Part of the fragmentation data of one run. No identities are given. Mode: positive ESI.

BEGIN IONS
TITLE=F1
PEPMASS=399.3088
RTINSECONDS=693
115.965 17
133.975 8
399.309 100
END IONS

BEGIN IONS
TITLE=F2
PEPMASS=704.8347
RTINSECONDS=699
115.077 13
175.132 20
365.137 100
380.249 19
389.252 18
409.266 11
409.767 17
438.285 19
438.787 10
467.311 16
467.816 10
496.329 16
496.830 13
505.336 26
525.344 12
563.388 13
621.429 20
679.469 15
END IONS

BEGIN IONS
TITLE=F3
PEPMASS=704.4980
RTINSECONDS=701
117.093 22
186.125 22
342.222 21
365.138 100
380.249 23
380.752 27
409.265 33
438.286 45
438.784 25
447.295 31
467.307 36
467.813 23
496.330 33
505.332 38
525.353 24
563.383 24
621.420 43
679.464 53
END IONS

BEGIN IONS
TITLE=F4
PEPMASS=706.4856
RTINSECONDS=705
117.092 6
313.200 4
351.224 4
365.137 13
380.247 4
389.253 5
409.267 5
438.288 7
447.294 7
467.308 7
467.810 4
496.330 6
505.335 5
525.352 6
563.377 4
621.419 4
679.466 5
706.484 100
END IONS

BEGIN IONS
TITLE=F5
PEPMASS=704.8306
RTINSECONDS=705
117.092 35
175.132 26
313.199 28
365.137 100
380.246 36
389.252 46
409.265 43
438.291 48
447.294 59
467.310 46
496.329 46
496.831 35
505.335 50
525.350 48
554.370 27
563.374 51
621.419 53
679.466 47
END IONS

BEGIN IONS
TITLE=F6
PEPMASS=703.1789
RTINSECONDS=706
117.092 52
186.125 44
365.137 73
371.242 36
380.247 41
389.250 85
409.268 79
438.287 65
447.292 100
467.307 85
467.807 39
496.333 75
505.338 60
525.346 52
554.371 39
563.378 67
621.420 57
679.460 62
END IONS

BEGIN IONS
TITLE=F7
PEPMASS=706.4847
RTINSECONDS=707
117.091 5
175.131 3
365.138 11
380.245 5
389.249 6
409.265 9
438.287 8
447.291 6
467.309 9
467.814 4
496.331 7
505.333 5
525.353 8
554.371 5
563.375 6
621.419 5
679.458 8
706.484 100
END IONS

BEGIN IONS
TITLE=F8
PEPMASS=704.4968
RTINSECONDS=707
351.228 29
365.139 100
380.245 67
389.252 58
409.269 65
409.769 32
438.288 52
438.790 41
447.290 58
467.307 73
467.812 26
496.326 37
496.836 36
505.335 30
525.352 56
563.373 41
621.417 41
679.461 55
END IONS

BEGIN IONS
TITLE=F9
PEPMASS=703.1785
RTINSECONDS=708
117.091 64
175.135 49
365.136 81
380.245 44
389.249 83
409.267 86
409.774 57
438.289 74
438.789 52
447.294 93
467.309 98
496.331 86
505.334 77
525.346 56
554.372 58
563.378 70
621.420 76
679.462 100
END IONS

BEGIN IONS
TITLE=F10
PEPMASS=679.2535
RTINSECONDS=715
252.854 5
337.104 36
338.105 11
365.137 100
366.141 26
367.146 5
677.408 10
END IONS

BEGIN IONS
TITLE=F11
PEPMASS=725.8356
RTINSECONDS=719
175.130 8
351.224 6
467.813 5
496.327 5
505.342 5
525.351 6
525.879 5
621.426 6
622.412 5
679.464 7
725.832 100
END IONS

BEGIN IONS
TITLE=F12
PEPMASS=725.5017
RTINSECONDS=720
389.258 5
409.264 5
438.290 9
447.294 6
496.330 7
563.378 5
621.425 6
725.493 100
END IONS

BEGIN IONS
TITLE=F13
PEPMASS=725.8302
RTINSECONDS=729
389.255 1
409.262 2
438.287 2
438.792 1
447.260 1
467.312 1
496.843 1
505.337 1
525.851 1
679.462 1
706.490 1
725.830 100
END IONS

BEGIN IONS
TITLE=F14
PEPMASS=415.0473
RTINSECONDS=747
105.034 24
106.039 4
149.060 100
150.063 8
150.984 12
168.994 6
195.010 9
212.985 9
230.993 7
238.999 19
265.017 5
283.026 27
END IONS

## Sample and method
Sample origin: Homo sapiens
Instrument: maXis
Preparation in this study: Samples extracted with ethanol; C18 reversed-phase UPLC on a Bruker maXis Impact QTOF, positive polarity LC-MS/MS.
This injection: method: C18 RP-UPLC maXis Impact positive mode; clinical group: healthy late preterm infant; material: skin swab
Tags: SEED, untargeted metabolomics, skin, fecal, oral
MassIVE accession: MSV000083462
